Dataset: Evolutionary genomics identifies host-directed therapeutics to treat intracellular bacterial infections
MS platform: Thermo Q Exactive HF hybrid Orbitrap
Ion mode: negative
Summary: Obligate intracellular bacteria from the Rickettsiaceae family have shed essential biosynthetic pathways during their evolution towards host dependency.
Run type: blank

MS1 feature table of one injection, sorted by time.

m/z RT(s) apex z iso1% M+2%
172.958 470 3.2e5 - - -
91.000 470 5.3e4 - - -
254.926 471 2.3e5 - - -
102.957 471 1.9e5 - - -
218.963 471 1.6e5 - - -
300.932 471 9.8e4 - - -
197.963 471 9.0e4 - - -
104.954 472 6.4e4 - - -
400.857 472 6.0e4 - - -
210.932 472 5.9e4 - - -
184.916 472 5.1e4 - - -
194.906 472 4.1e5 - - -
208.935 472 1.4e5 - - -
216.043 472 5.0e4 - - -
132.868 473 3.9e5 - - -
119.947 473 9.5e4 - - -
195.906 473 6.5e4 - - -
223.909 473 5.1e4 - - -
352.903 473 4.9e4 - - -
146.923 473 5.3e4 - - -
146.939 474 3.8e5 - - -
273.891 474 1.4e5 - - -
136.863 474 1.2e5 - - -
235.954 474 7.3e4 - - -
231.868 474 5.3e4 - - -
134.865 474 3.0e5 - - -
192.929 474 8.2e4 - - -
118.924 474 8.2e4 - - -
258.916 475 1.9e5 - - -
180.900 475 1.0e5 - - -
102.949 475 7.2e4 - - -
142.982 475 6.3e4 - - -
91.000 475 7.0e4 - - -
188.933 475 6.1e4 - - -
280.104 475 5.1e4 - - -
136.910 476 4.7e4 - - -
185.007 476 3.0e5 1 8 -
134.895 477 9.0e4 - - -
199.038 477 5.1e4 - - -
335.891 477 5.1e4 - - -
242.900 477 7.0e4 - - -
386.841 478 5.7e4 - - -
188.981 479 6.5e4 - - -
152.904 479 5.4e4 - - -
177.903 479 9.4e4 - - -
214.880 479 6.1e4 - - -
232.000 479 5.0e4 - - -
160.842 480 1.4e5 - - -
162.839 480 1.3e5 - - -
215.877 480 1.1e5 - - -
305.079 480 4.0e5 1 8 -
213.880 480 2.7e5 - - -
322.069 480 1.5e5 - - -
373.066 480 9.8e4 - - -
295.050 480 8.3e4 - - -
164.836 480 5.3e4 - - -
231.871 480 5.0e4 - - -
335.068 480 4.1e5 1 10 7
357.050 480 2.3e5 1 11 -
91.019 480 1.9e5 - - -
497.172 480 1.3e5 - - -
337.017 480 9.5e4 - - -
475.190 480 7.7e4 - - -
455.028 480 6.4e4 - - -
425.038 480 4.8e4 - - -
187.861 481 6.2e4 - - -
319.054 481 5.0e4 - - -
202.997 482 5.6e5 - - -
237.897 482 6.0e4 - - -
181.947 482 1.0e5 - - -
248.922 483 1.9e5 - - -
231.921 483 7.5e4 - - -
231.999 484 1.1e5 - - -
275.146 484 8.4e4 - - -
142.944 484 6.6e4 - - -
78.959 484 4.3e5 - - -
217.013 484 1.5e5 - - -
118.927 484 9.9e4 - - -
254.082 484 8.4e4 - - -
92.996 484 8.4e4 - - -
173.004 484 6.6e4 - - -
267.953 484 5.6e4 - - -
185.007 484 3.7e5 - - -
94.995 484 3.3e5 - - -
208.935 484 3.2e5 - - -
135.030 484 2.8e5 - - -
147.049 484 1.9e5 - - -
297.142 484 1.3e5 - - -
212.989 484 1.2e5 - - -
85.049 484 1.1e5 - - -
362.875 484 1.0e5 - - -
105.019 484 9.6e4 - - -
174.982 484 9.0e4 - - -
275.998 484 8.4e4 - - -
259.001 484 8.3e4 - - -
197.022 484 7.9e4 - - -
113.007 484 7.4e4 - - -
159.007 484 7.3e4 - - -
261.028 484 6.6e4 - - -
205.072 484 6.3e4 - - -
166.984 484 5.6e4 - - -
240.871 484 5.4e4 - - -
323.014 484 5.3e4 - - -
131.048 484 5.3e4 - - -
341.004 484 5.2e4 - - -
126.020 484 4.9e4 - - -
165.022 485 3.9e5 - - -
328.048 485 2.3e5 - - -
232.944 485 2.3e5 - - -
282.043 485 2.2e5 - - -
130.957 485 2.0e5 - - -
94.981 485 2.0e5 - - -
324.054 485 1.8e5 - - -
304.977 485 1.4e5 - - -
167.016 485 1.3e5 - - -
226.961 485 1.3e5 - - -
120.012 485 1.2e5 - - -
144.030 485 1.0e5 - - -
287.046 485 9.5e4 - - -
122.975 485 7.5e4 - - -
119.035 485 7.4e4 - - -
72.993 485 6.9e4 - - -
112.964 485 6.8e4 - - -
273.017 485 6.8e4 - - -
293.176 485 6.7e4 - - -
168.981 485 6.4e4 - - -
248.038 485 5.8e4 - - -
223.020 485 5.5e4 - - -
262.140 485 5.1e4 - - -
138.987 485 5.0e4 - - -
293.093 485 2.8e5 1 12 -
285.051 485 2.4e5 - - -
284.916 485 1.7e5 - - -
188.084 485 1.3e5 - - -
132.996 485 7.4e4 - - -
119.017 485 6.4e4 - - -
98.974 485 5.3e4 - - -
193.000 485 5.3e4 - - -
129.038 486 1.5e5 - - -
231.987 486 1.4e5 - - -
374.109 486 1.2e5 - - -
203.937 486 6.7e4 - - -
322.914 486 5.6e4 - - -
251.092 486 5.4e4 - - -
133.014 486 5.5e5 - - -
184.986 486 5.0e5 - - -
195.051 486 3.0e5 - - -
134.047 486 2.9e5 - - -
190.984 486 2.4e5 - - -
320.062 486 2.2e5 1 15 -
144.992 486 2.0e5 - - -
264.882 486 2.0e5 - - -
133.067 486 1.9e5 - - -
128.035 486 1.4e5 - - -
252.144 486 1.3e5 - - -
210.932 486 1.2e5 - - -
142.975 486 1.1e5 - - -
241.010 486 9.9e4 - - -
226.995 486 9.9e4 - - -
346.056 486 9.8e4 - - -
192.023 486 8.8e4 - - -
220.971 486 8.7e4 - - -
185.947 486 8.5e4 - - -
136.964 486 7.9e4 - - -
142.982 486 7.9e4 - - -
209.004 486 7.8e4 - - -
352.903 486 7.7e4 - - -
289.127 486 7.0e4 - - -
143.046 486 6.6e4 - - -
300.932 486 6.5e4 - - -
355.020 486 6.0e4 - - -
228.958 486 5.9e4 - - -
88.988 486 5.8e4 - - -
171.066 486 5.8e4 - - -
166.975 486 5.6e4 - - -
390.871 486 5.2e4 - - -
132.030 486 5.2e4 - - -
191.056 486 5.2e4 - - -
161.045 486 5.2e4 - - -
384.841 486 5.1e4 - - -
100.926 486 4.7e4 - - -
311.169 486 4.6e4 - - -
96.960 487 4.8e5 - - -
99.926 487 4.3e5 - - -
114.934 487 2.0e5 - - -
174.947 487 1.3e5 - - -
254.926 487 1.2e5 - - -
269.970 487 1.1e5 - - -
218.963 487 1.1e5 - - -
176.998 487 1.1e5 - - -
332.869 487 1.0e5 - - -
234.994 487 8.4e4 - - -
146.994 487 8.3e4 - - -
353.038 487 7.6e4 - - -
116.952 487 6.9e4 - - -
147.030 487 6.5e4 - - -
179.892 487 6.5e4 - - -
129.019 487 6.4e4 - - -
400.857 487 5.9e4 - - -
103.004 487 5.4e4 - - -
264.944 487 5.4e4 - - -
372.964 487 5.3e4 - - -
168.991 487 5.3e4 - - -
157.050 487 5.2e4 - - -
111.009 487 5.2e4 - - -
117.929 487 4.1e5 - - -
221.903 487 1.8e5 - - -
275.146 487 1.6e5 - - -
118.927 487 9.2e4 - - -
130.992 487 8.6e4 - - -
115.004 487 6.0e4 - - -
189.940 487 5.4e4 - - -
162.982 487 5.4e4 - - -
186.934 487 2.1e5 - - -
188.941 487 2.1e5 1 18 -
288.961 487 2.0e5 - - -
299.919 487 1.6e5 - - -
157.931 487 1.2e5 - - -
249.942 487 1.1e5 - - -
142.944 487 8.6e4 - - -
223.900 487 7.5e4 - - -
310.887 487 6.9e4 - - -
163.025 487 6.6e4 - - -
305.023 487 5.9e4 - - -
404.875 487 5.1e4 - - -
132.946 488 7.0e4 - - -
235.004 488 5.2e4 - - -
235.954 488 5.1e4 - - -
248.922 488 2.5e5 - - -
242.955 488 5.8e4 - - -
90.988 489 2.3e5 - - -
156.925 489 5.9e4 - - -
146.966 489 2.6e5 - - -
216.854 489 6.8e4 - - -
231.993 490 1.0e5 - - -
222.916 490 4.8e4 - - -
183.086 491 9.9e4 - - -
139.001 491 7.6e4 - - -
129.976 492 6.9e4 - - -
119.947 492 5.9e4 - - -
154.928 493 1.8e5 - - -
213.880 494 1.8e5 - - -
136.863 494 8.6e4 - - -
186.865 494 7.0e4 - - -
78.959 494 2.5e5 - - -
186.038 494 6.2e4 - - -
126.905 495 4.4e5 - - -
118.051 495 2.5e5 - - -
127.001 495 2.3e5 - - -
208.143 495 4.8e4 - - -
193.065 496 4.2e5 1 8 4
210.992 496 4.9e4 - - -
291.042 496 4.7e4 - - -
185.007 497 2.2e5 - - -
134.895 497 1.0e5 - - -
78.959 497 2.7e5 - - -
90.988 497 2.0e5 - - -
316.853 497 1.0e5 - - -
294.871 497 9.5e4 - - -
91.020 498 2.1e5 - - -
296.992 499 7.8e4 - - -
192.929 499 6.3e4 - - -
275.011 500 1.8e5 - - -
245.021 500 7.9e4 - - -
198.918 500 6.2e4 - - -
115.921 500 5.8e5 - - -
143.046 500 8.8e4 - - -
231.869 500 7.5e4 - - -
253.086 501 1.1e5 - - -
134.865 501 1.8e5 - - -
237.897 502 1.3e5 - - -
257.007 502 6.3e4 - - -
305.885 502 6.1e4 - - -
113.007 502 4.8e4 - - -
182.997 502 5.0e4 - - -
126.905 503 4.2e5 - - -
78.959 503 2.5e5 - - -
231.865 503 8.8e4 - - -
112.963 503 4.7e4 - - -
219.955 503 6.2e4 - - -
308.978 503 5.9e4 - - -
211.001 504 1.4e5 - - -
115.921 505 6.2e5 - - -
231.999 505 8.1e4 - - -
242.900 505 6.8e4 - - -
455.102 506 1.7e5 - - -
459.045 506 8.3e4 1 22 -
439.086 506 5.2e5 1 13 4
404.105 506 3.5e5 1 17 -
341.109 506 1.7e5 1 15 -
507.073 506 1.0e5 - - -
145.923 506 8.4e4 - - -
537.063 506 8.3e4 - - -
559.045 506 7.5e4 - - -
377.086 507 4.1e5 1 15 34
441.034 507 5.3e4 - - -
160.935 507 4.9e4 - - -
240.911 507 4.6e4 - - -
231.945 507 5.9e4 - - -
78.959 507 2.6e5 - - -
253.086 507 1.5e5 1 12 -
160.842 508 7.6e4 - - -
196.895 509 4.7e5 - - -
78.959 509 2.5e5 - - -
159.965 509 9.4e4 - - -
284.842 509 4.9e4 - - -
336.887 509 1.2e5 - - -
210.992 509 9.4e4 - - -
412.882 509 8.0e4 - - -
215.877 509 7.9e4 - - -
181.947 509 1.5e5 - - -
212.971 510 6.4e4 - - -
184.976 510 1.8e5 - - -
167.016 510 1.7e5 - - -
308.064 511 7.7e4 - - -
360.035 511 7.6e4 - - -
231.921 511 5.9e4 - - -
369.990 511 7.8e4 - - -
208.065 512 2.0e5 - - -
390.025 512 1.4e5 - - -
91.006 512 1.4e5 - - -
167.057 512 1.1e5 - - -
257.066 512 7.2e4 - - -
268.077 512 6.8e4 - - -
231.999 512 6.7e4 - - -
435.154 512 6.0e4 - - -
366.161 512 5.2e4 - - -
345.185 512 6.6e5 1 12 8
359.022 512 4.0e5 1 17 -
367.167 512 3.7e5 1 10 9
318.019 512 1.9e5 - - -
230.047 512 1.4e5 - - -
445.110 512 1.3e5 - - -
269.059 512 1.3e5 - - -
412.006 512 1.2e5 - - -
231.866 512 1.1e5 - - -
173.088 512 1.0e5 - - -
497.081 512 1.0e5 - - -
344.179 512 9.8e4 - - -
421.962 512 8.7e4 - - -
239.070 512 8.3e4 - - -
487.126 512 8.0e4 - - -
291.041 512 7.8e4 - - -
210.063 512 6.5e4 - - -
434.864 512 5.4e4 - - -
154.046 512 5.4e4 - - -
272.014 512 1.2e5 - - -
235.084 512 6.0e4 - - -
345.171 513 3.3e5 1 13 16
322.182 513 1.2e5 - - -
133.065 513 1.1e5 - - -
168.981 513 1.0e5 - - -
91.059 513 9.8e4 - - -
188.018 514 1.2e5 - - -
328.135 514 9.2e4 - - -
322.169 514 3.6e5 - - -
496.258 514 1.1e5 - - -
505.208 514 1.1e5 - - -
299.181 514 8.7e4 - - -
273.995 514 5.4e4 - - -
126.905 515 5.0e5 - - -
130.070 515 4.9e5 1 10 21
133.014 515 4.7e5 - - -
506.213 515 4.0e5 - - -
133.067 515 3.1e5 - - -
148.081 515 2.9e5 - - -
131.054 515 2.6e5 - - -
206.028 515 2.6e5 - - -
106.103 515 2.6e5 - - -
291.021 515 1.6e5 - - -
101.934 515 1.4e5 - - -
188.067 515 1.1e5 - - -
508.214 515 9.8e4 - - -
149.576 515 9.6e4 - - -
116.921 515 9.1e4 - - -
130.051 515 9.0e4 - - -
391.090 515 7.8e4 - - -
264.086 515 7.7e4 - - -
145.062 515 7.3e4 - - -
213.078 515 7.0e4 - - -
257.006 515 6.8e4 - - -
128.054 515 6.7e4 - - -
95.025 515 6.3e4 - - -
75.300 515 6.2e4 - - -
452.084 515 6.2e4 - - -
217.074 515 6.1e4 - - -
112.059 515 5.6e4 - - -
335.033 515 5.4e4 - - -
679.296 515 5.1e4 - - -
219.084 515 4.7e4 - - -
337.027 515 5.8e5 1 23 -
247.064 515 3.5e5 - - -
213.089 515 3.2e5 - - -
185.007 515 3.0e5 - - -
186.070 515 3.0e5 - - -
173.926 515 2.4e5 - - -
442.122 515 1.4e5 - - -
150.613 515 9.4e4 - - -
75.299 515 7.9e4 - - -
111.009 515 7.2e4 - - -
